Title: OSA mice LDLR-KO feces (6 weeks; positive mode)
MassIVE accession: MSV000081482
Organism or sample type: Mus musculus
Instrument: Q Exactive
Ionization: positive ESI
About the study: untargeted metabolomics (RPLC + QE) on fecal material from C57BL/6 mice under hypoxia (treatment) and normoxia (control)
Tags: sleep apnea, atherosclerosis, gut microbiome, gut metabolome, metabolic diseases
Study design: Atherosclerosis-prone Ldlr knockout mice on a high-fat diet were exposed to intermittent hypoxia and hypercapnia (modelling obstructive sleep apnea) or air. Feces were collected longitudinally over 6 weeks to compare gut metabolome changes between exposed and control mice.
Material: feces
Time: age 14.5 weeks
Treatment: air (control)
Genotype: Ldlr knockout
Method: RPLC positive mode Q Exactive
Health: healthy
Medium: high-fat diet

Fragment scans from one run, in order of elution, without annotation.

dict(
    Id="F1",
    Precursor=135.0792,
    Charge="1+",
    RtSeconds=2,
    MZ=[56.037,83.024,84.032,93.045,94.053,95.056,95.060,135.079],
    intensity=[22,34,119,999,786,42,39,610]
)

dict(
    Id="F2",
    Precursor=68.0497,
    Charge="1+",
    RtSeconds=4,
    MZ=[50.679,53.940,54.938,55.935,56.965,58.505,68.050],
    intensity=[29,37,38,941,999,32,158]
)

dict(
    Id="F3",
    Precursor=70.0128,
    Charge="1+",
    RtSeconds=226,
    MZ=[56.965,58.505,67.510],
    intensity=[999,30,157]
)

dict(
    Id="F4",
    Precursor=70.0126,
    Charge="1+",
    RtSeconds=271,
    MZ=[56.965,58.505,67.510],
    intensity=[999,31,131]
)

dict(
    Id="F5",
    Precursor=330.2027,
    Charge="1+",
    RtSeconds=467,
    MZ=[59.061,83.060,124.087,125.071,125.091,148.087,149.071,165.114,166.097,166.117,189.113,190.098,204.873,207.124,208.127,226.878,230.140,231.124,244.889,266.873,284.883,330.203],
    intensity=[47,87,999,119,71,156,36,832,160,78,71,49,57,817,102,101,100,47,138,208,187,44]
)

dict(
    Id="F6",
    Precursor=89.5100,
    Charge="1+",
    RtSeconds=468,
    MZ=[55.935,57.935,71.940,72.937,74.938,74.998,77.999,84.946,86.006,87.004,88.004],
    intensity=[56,126,27,546,31,50,111,53,35,999,776]
)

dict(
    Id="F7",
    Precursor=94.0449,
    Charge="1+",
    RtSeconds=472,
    MZ=[62.024,71.029,72.028,80.034,81.033,91.001,92.000],
    intensity=[30,999,142,222,32,52,23]
)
